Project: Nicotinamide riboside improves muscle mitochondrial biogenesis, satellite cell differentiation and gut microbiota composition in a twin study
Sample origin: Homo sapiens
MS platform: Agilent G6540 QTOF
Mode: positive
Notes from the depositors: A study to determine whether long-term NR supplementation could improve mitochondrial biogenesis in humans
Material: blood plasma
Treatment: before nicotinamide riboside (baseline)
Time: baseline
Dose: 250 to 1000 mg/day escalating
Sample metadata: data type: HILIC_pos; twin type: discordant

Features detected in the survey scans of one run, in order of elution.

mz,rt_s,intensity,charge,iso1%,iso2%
234.947,479,1.0e3,-,-,-
239.149,479,5.3e2,-,-,-
184.986,480,4.4e2,-,-,-
103.050,480,4.3e2,-,-,-
141.959,480,9.8e2,-,-,-
664.457,480,8.6e2,-,-,-
225.132,480,6.7e2,-,-,-
780.638,480,6.4e2,-,-,-
708.510,480,4.8e2,-,-,-
584.473,480,4.6e2,-,-,-
380.337,481,7.2e2,-,-,-
437.350,481,3.9e2,-,-,-
123.084,481,7.8e2,-,-,-
123.055,481,5.8e2,-,-,-
151.035,481,5.6e2,-,-,-
279.158,482,6.0e2,-,-,-
243.288,483,4.3e2,-,-,-
781.635,483,3.9e2,-,-,-
336.315,484,5.0e2,-,-,-
308.293,485,6.3e2,-,-,-
322.287,485,5.6e2,-,-,-
239.081,485,5.1e2,-,-,-
658.509,485,4.1e2,-,-,-
556.441,485,6.6e2,-,-,-
364.339,485,5.2e2,-,-,-
452.395,486,8.4e2,-,-,-
537.535,486,8.2e2,-,-,-
218.976,486,7.8e2,-,-,-
237.231,486,6.8e2,-,-,-
271.917,487,5.7e2,-,-,-
160.181,488,1.0e3,-,-,-
284.293,488,8.0e2,-,-,-
386.862,488,6.1e2,-,-,-
422.835,488,5.8e2,-,-,-
296.970,488,4.3e2,-,-,-
391.861,488,4.1e2,-,-,-
578.792,488,1.5e3,-,-,-
282.905,488,1.1e3,-,-,-
604.791,488,9.2e2,-,-,-
413.265,488,6.9e2,-,-,-
